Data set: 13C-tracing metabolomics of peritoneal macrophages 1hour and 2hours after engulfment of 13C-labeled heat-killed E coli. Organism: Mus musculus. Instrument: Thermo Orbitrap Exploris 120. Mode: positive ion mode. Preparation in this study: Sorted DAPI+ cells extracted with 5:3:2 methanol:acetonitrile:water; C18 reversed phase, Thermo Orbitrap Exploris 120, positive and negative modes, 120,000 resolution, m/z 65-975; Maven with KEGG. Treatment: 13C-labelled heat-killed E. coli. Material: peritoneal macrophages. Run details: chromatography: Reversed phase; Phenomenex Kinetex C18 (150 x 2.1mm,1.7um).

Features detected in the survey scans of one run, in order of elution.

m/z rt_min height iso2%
76.039 3.38 7.6e4 -
122.097 3.38 7.6e5 -
358.277 3.38 2.8e5 -
219.135 3.39 9.7e4 -
233.151 3.39 1.0e5 -
111.522 3.40 1.4e5 -
216.923 3.41 7.4e5 -
87.092 3.42 7.3e5 -
524.371 3.42 2.6e5 -
140.118 3.42 2.1e5 -
114.103 3.42 1.6e5 -
115.087 3.42 9.4e4 -
66.706 3.42 8.3e4 -
102.128 3.42 1.6e6 -
600.354 3.42 1.6e6 8
605.309 3.42 1.4e6 8
792.554 3.42 2.6e5 -
583.327 3.42 1.8e5 -
628.385 3.42 1.1e5 -
651.364 3.42 1.1e5 -
161.082 3.43 2.6e5 -
179.093 3.43 1.9e5 -
175.098 3.43 1.8e5 -
202.109 3.43 1.4e5 -
167.093 3.43 1.2e5 -
193.145 3.43 1.0e5 -
188.093 3.43 1.0e5 -
189.113 3.43 8.5e4 -
120.056 3.43 1.1e5 -
515.263 3.43 9.1e4 -
776.233 3.45 1.5e5 50
559.289 3.46 7.9e4 -
128.118 3.46 1.3e6 -
126.103 3.46 1.3e6 -
87.092 3.46 9.8e5 -
97.076 3.46 8.4e5 -
101.071 3.46 7.5e5 -
111.092 3.46 7.4e5 -
138.103 3.46 3.9e5 -
140.082 3.46 3.4e5 -
136.087 3.46 3.4e5 -
99.092 3.46 3.3e5 -
149.082 3.46 3.0e5 -
140.118 3.46 2.8e5 -
113.108 3.46 2.5e5 -
131.082 3.46 2.2e5 -
114.103 3.46 2.0e5 -
129.066 3.46 2.0e5 -
107.061 3.46 1.4e5 -
142.098 3.46 1.4e5 -
101.108 3.46 1.3e5 -
137.082 3.46 1.3e5 -
170.092 3.46 1.0e5 -
103.087 3.46 1.0e5 -
142.134 3.46 1.0e5 -
119.082 3.46 8.1e4 -
156.077 3.46 8.0e4 -
169.108 3.46 7.6e4 -
153.114 3.47 7.6e5 4
151.098 3.47 5.0e5 -
167.129 3.47 4.2e5 -
165.113 3.47 4.2e5 -
155.129 3.47 3.1e5 -
194.140 3.47 2.3e5 -
192.124 3.47 2.3e5 -
169.145 3.47 2.1e5 -
152.118 3.47 2.0e5 -
177.113 3.47 1.9e5 -
181.145 3.47 1.8e5 -
178.109 3.47 1.7e5 -
206.140 3.47 1.7e5 -
190.109 3.47 1.5e5 -
180.124 3.47 1.4e5 -
196.156 3.47 1.4e5 -
154.134 3.47 1.4e5 -
208.156 3.47 1.2e5 -
166.134 3.47 1.0e5 -
193.145 3.47 8.8e4 -
191.129 3.47 8.6e4 -
181.108 3.47 7.7e4 -
163.098 3.47 5.8e5 -
179.129 3.47 2.3e5 -
175.098 3.47 1.5e5 -
204.124 3.47 1.2e5 -
160.074 3.47 8.5e4 -
154.097 3.47 7.9e4 -
235.167 3.47 7.6e4 -
221.151 3.47 7.6e4 -
111.020 3.47 1.6e6 -
220.156 3.47 8.2e4 -
125.107 3.49 1.7e5 -
150.103 3.50 1.8e5 -
90.977 3.50 1.0e6 -
216.923 3.50 7.6e5 -
698.500 3.50 8.9e4 -
473.324 3.51 3.4e5 -
498.901 3.52 1.1e5 -
553.390 3.54 1.3e6 3
531.408 3.55 7.4e5 -
90.977 3.57 8.8e5 -
391.284 3.58 8.1e5 4
413.266 3.58 7.3e5 4
111.020 3.59 1.5e6 -
808.583 3.60 3.5e5 -
768.588 3.60 3.4e5 12
140.068 3.60 2.1e5 -
818.604 3.60 1.5e5 16
546.353 3.60 1.3e5 -
784.583 3.60 9.3e4 -
794.604 3.60 9.3e4 -
828.552 3.60 3.9e5 13
742.573 3.60 1.9e5 -
670.612 3.60 1.0e5 -
610.489 3.61 8.2e4 -
202.109 3.61 1.1e5 -
788.233 3.63 1.5e5 -
760.446 3.63 8.1e4 -
102.128 3.63 1.5e6 -
90.977 3.65 1.1e6 -
803.544 3.67 5.1e5 17
454.293 3.67 2.9e5 -
149.023 3.67 2.9e5 -
107.061 3.67 1.7e5 -
279.159 3.67 1.1e5 -
481.254 3.67 9.4e4 -
80.037 3.67 1.3e5 -
316.848 3.68 1.2e5 -
100.112 3.68 1.2e5 -
301.075 3.68 1.0e5 -
216.923 3.69 1.6e6 -
783.575 3.69 6.9e5 14
550.629 3.69 2.7e5 -
563.069 3.69 8.0e4 -
763.606 3.69 6.5e5 10
473.318 3.69 4.2e5 -
495.300 3.69 3.0e5 -
388.342 3.69 2.4e5 -
434.324 3.69 2.0e5 -
764.523 3.69 1.9e5 -
490.345 3.69 1.5e5 -
462.852 3.69 1.2e5 -
772.526 3.69 8.8e4 -
326.877 3.70 2.2e5 -
379.917 3.70 9.5e4 -
456.839 3.70 7.7e4 -
243.942 3.70 2.5e5 -
184.889 3.70 1.9e5 -
702.864 3.70 1.8e5 -
129.066 3.70 1.5e5 -
107.967 3.70 1.4e5 -
99.092 3.70 1.2e5 -
530.839 3.70 1.1e5 -
541.356 3.70 1.0e5 -
447.904 3.70 8.8e4 -
242.848 3.70 8.6e4 -
388.851 3.70 8.3e4 -
294.939 3.70 1.5e6 -
430.914 3.70 1.4e6 -
284.910 3.70 5.5e5 -
80.948 3.70 3.2e5 -
634.877 3.70 2.8e5 -
533.285 3.70 2.6e5 -
422.882 3.70 2.5e5 -
811.670 3.70 1.7e5 -
252.876 3.70 1.7e5 -
141.102 3.70 1.6e5 -
320.864 3.70 1.3e5 -
82.945 3.70 1.2e5 -
274.881 3.70 1.1e5 -
626.844 3.70 1.0e5 -
118.123 3.70 1.0e5 -
311.929 3.70 8.6e4 -
786.505 3.70 7.9e4 -
535.370 3.70 7.6e4 -
362.926 3.71 1.5e6 2
122.097 3.71 1.4e6 -
213.142 3.71 1.2e6 -
116.144 3.71 9.0e5 -
498.901 3.71 9.0e5 -
420.885 3.71 8.7e5 -
352.898 3.71 8.2e5 -
218.920 3.71 8.1e5 -
131.162 3.71 7.1e5 -
488.873 3.71 6.5e5 30
556.860 3.71 4.8e5 -
566.889 3.71 4.8e5 -
103.131 3.71 3.7e5 -
410.856 3.71 3.6e5 -
136.112 3.71 3.5e5 -
478.844 3.71 3.1e5 -
624.848 3.71 2.9e5 -
194.118 3.71 2.6e5 -
121.966 3.71 2.5e5 -
229.137 3.71 2.5e5 -
412.853 3.71 2.4e5 -
692.835 3.71 2.2e5 -
342.869 3.71 2.1e5 -
409.272 3.71 2.0e5 -
546.831 3.71 2.0e5 -
206.894 3.71 2.0e5 -
